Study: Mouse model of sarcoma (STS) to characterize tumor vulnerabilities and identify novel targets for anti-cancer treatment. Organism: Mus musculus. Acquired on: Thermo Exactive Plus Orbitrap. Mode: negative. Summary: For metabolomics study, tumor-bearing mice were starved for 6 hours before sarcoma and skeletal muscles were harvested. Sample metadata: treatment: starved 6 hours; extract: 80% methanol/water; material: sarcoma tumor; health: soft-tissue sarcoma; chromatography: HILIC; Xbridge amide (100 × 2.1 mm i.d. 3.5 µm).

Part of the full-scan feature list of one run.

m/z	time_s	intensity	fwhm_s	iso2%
156.028	474	1.3e5	6	-
236.948	474	1.3e5	10	-
275.102	474	1.2e5	5	-
298.046	474	1.1e5	8	-
602.990	474	1.0e5	3	-
659.029	474	8.7e4	5	-
288.083	474	8.6e4	8	-
168.999	474	7.9e4	7	-
377.014	474	7.4e4	6	-
523.023	474	7.1e4	6	-
273.010	474	7.1e4	10	-
766.022	474	6.1e4	5	-
458.012	474	4.0e4	7	-
200.054	474	1.7e4	5	-
293.486	475	3.2e5	6	-
625.937	475	2.2e5	5	-
213.124	475	1.8e5	7	-
254.959	475	9.1e4	28	-
294.485	475	7.1e4	5	-
527.956	475	6.7e4	5	-
172.073	475	4.3e4	33	-
529.120	475	4.2e4	5	-
232.902	475	3.7e4	6	-
427.074	476	3.4e5	6	-
346.119	476	3.1e5	6	-
614.104	476	2.3e5	6	-
508.191	476	2.1e5	6	-
341.109	476	1.5e5	5	-
298.113	476	1.4e5	6	-
164.039	476	1.3e5	8	-
196.074	476	1.3e5	9	-
776.159	476	1.2e5	5	-
405.092	476	1.1e5	6	-
379.232	476	8.7e4	5	-
286.102	476	7.6e4	3	-
171.078	476	6.4e4	5	-
450.140	476	6.2e4	7	-
215.010	476	3.7e4	65	-
303.051	477	2.7e5	8	-
197.022	477	2.5e5	7	-
375.154	477	2.4e5	5	-
346.139	477	2.1e5	6	-
674.031	477	2.0e5	7	-
189.088	477	1.9e5	7	-
573.220	477	1.5e5	5	-
203.104	477	1.4e5	7	-
381.110	477	1.3e5	5	-
175.072	477	1.1e5	6	-
287.074	477	1.1e5	7	-
604.143	477	1.1e5	6	-
427.056	477	9.9e4	6	-
389.099	477	9.6e4	5	-
459.169	477	8.9e4	5	-
411.077	477	7.9e4	5	-
216.099	477	7.7e4	5	-
262.468	477	7.2e4	5	-
763.095	477	6.2e4	5	-
443.048	477	4.8e4	6	-
257.043	477	4.6e4	5	-
478.096	477	3.5e4	5	-
289.115	478	3.5e5	5	-
256.096	478	3.4e5	7	-
659.269	478	3.1e5	5	-
101.072	478	3.0e5	7	-
302.101	478	2.9e5	6	-
329.087	478	2.7e5	6	-
611.177	478	2.0e5	5	-
521.983	478	1.5e5	8	-
280.995	478	1.4e5	7	-
428.109	478	1.2e5	5	-
475.147	478	1.0e5	5	-
227.053	478	9.5e4	8	-
150.078	478	9.2e4	7	-
373.122	478	8.5e4	5	-
106.017	478	8.4e4	6	-
332.103	478	7.8e4	6	-
226.049	478	7.8e4	7	-
256.902	478	6.5e4	8	-
142.039	478	6.4e4	5	-
411.091	478	6.0e4	5	-
339.058	478	6.0e4	5	-
329.078	478	5.8e4	6	-
304.229	478	4.1e4	14	-
150.042	478	3.5e4	18	-
292.072	478	3.2e4	5	-
115.040	478	3.2e4	31	-
286.081	479	3.1e5	6	-
145.118	479	1.7e5	6	-
188.104	479	1.6e5	6	-
308.063	479	1.2e5	6	-
353.204	479	1.0e5	5	-
482.961	479	9.1e4	7	-
183.018	479	8.0e4	9	-
495.091	479	4.0e4	4	-
246.063	479	3.9e4	6	-
388.149	481	2.2e5	5	-
152.996	481	1.2e5	8	-
382.100	481	1.2e5	4	-
299.097	481	1.0e5	6	-
400.042	481	9.8e4	8	-
640.142	481	8.7e4	4	-
288.060	481	4.9e4	5	-
315.997	481	4.9e4	6	-
114.936	481	3.9e4	29	-
521.000	481	3.0e4	6	-
253.009	481	2.5e4	10	-
166.015	481	2.2e4	27	-
154.027	481	2.1e4	8	-
122.025	481	2.1e4	28	-
201.021	481	2.0e4	17	-
389.168	481	1.9e4	8	-
114.020	482	3.0e5	8	-
474.078	482	3.0e5	6	-
383.115	482	1.5e5	8	-
229.023	482	1.2e5	8	-
415.220	482	1.2e5	7	-
111.020	482	1.2e5	20	-
223.994	482	1.2e5	7	-
334.008	482	1.2e5	5	-
342.140	482	1.1e5	5	-
186.038	482	1.0e5	7	-
259.971	482	9.6e4	14	-
320.158	482	9.6e4	5	-
202.012	482	8.2e4	7	-
219.978	482	8.1e4	10	-
296.052	482	7.8e4	6	-
251.005	482	7.0e4	10	-
215.046	482	6.9e4	5	-
148.062	482	6.5e4	5	-
386.063	482	5.9e4	5	-
262.024	482	5.7e4	6	-
481.091	482	4.0e4	6	-
186.026	482	3.7e4	7	-
231.060	482	3.7e4	5	-
103.040	482	3.5e4	89	-
129.092	482	3.4e4	33	-
201.088	482	3.0e4	5	-
132.043	482	2.8e4	8	-
298.913	482	2.7e4	7	-
296.882	482	2.0e4	8	-
389.144	483	1.5e5	5	-
431.192	483	1.5e5	6	-
161.057	483	1.4e5	6	-
202.083	483	1.2e5	7	-
230.115	483	7.2e4	6	-
304.188	483	7.0e4	4	-
236.031	483	6.8e4	5	-
281.031	483	6.1e4	8	-
227.115	483	5.1e4	5	-
434.119	483	4.4e4	7	-
142.016	483	3.7e4	11	-
296.125	483	3.4e4	6	-
355.199	483	1.9e4	5	-
141.009	483	1.9e4	10	-
144.103	484	2.7e5	6	-
315.108	484	2.5e5	6	-
294.047	484	1.8e5	7	-
349.184	484	1.7e5	5	-
256.091	484	1.4e5	6	-
157.062	484	1.3e5	7	-
162.077	484	9.8e4	6	-
175.086	484	9.4e4	7	-
556.166	484	8.0e4	5	-
324.124	484	7.0e4	6	-
418.149	484	6.5e4	5	-
487.178	484	5.9e4	8	-
351.023	484	5.4e4	5	-
213.049	484	5.3e4	11	-
299.138	484	4.5e4	6	-
153.028	484	4.3e4	8	-
558.218	484	3.9e4	5	-
219.099	484	3.9e4	5	-
332.078	484	3.3e4	6	-
320.129	484	3.2e4	9	-
310.021	484	2.8e4	5	-
328.125	484	2.6e4	8	-
337.091	484	2.5e4	5	-
523.057	484	2.5e4	6	-
346.103	484	2.4e4	6	-
290.172	484	2.1e4	5	-
275.945	484	1.4e4	7	-
343.125	485	3.3e5	7	-
196.070	485	1.6e5	7	-
516.204	485	8.0e4	5	-
158.119	485	7.9e4	6	-
441.103	485	5.1e4	10	-
144.046	485	4.4e4	34	-
473.163	485	3.6e4	7	-
212.044	485	2.4e4	5	-
135.031	485	1.9e4	7	-
272.057	485	1.8e4	5	-
258.927	485	1.6e4	8	-
341.109	487	3.1e5	7	-
221.067	487	2.1e5	7	-
401.130	487	1.1e5	9	-
482.128	487	6.4e4	7	-
399.200	487	5.9e4	6	-
601.139	487	5.2e4	10	-
211.001	487	5.2e4	13	-
217.989	487	4.6e4	17	-
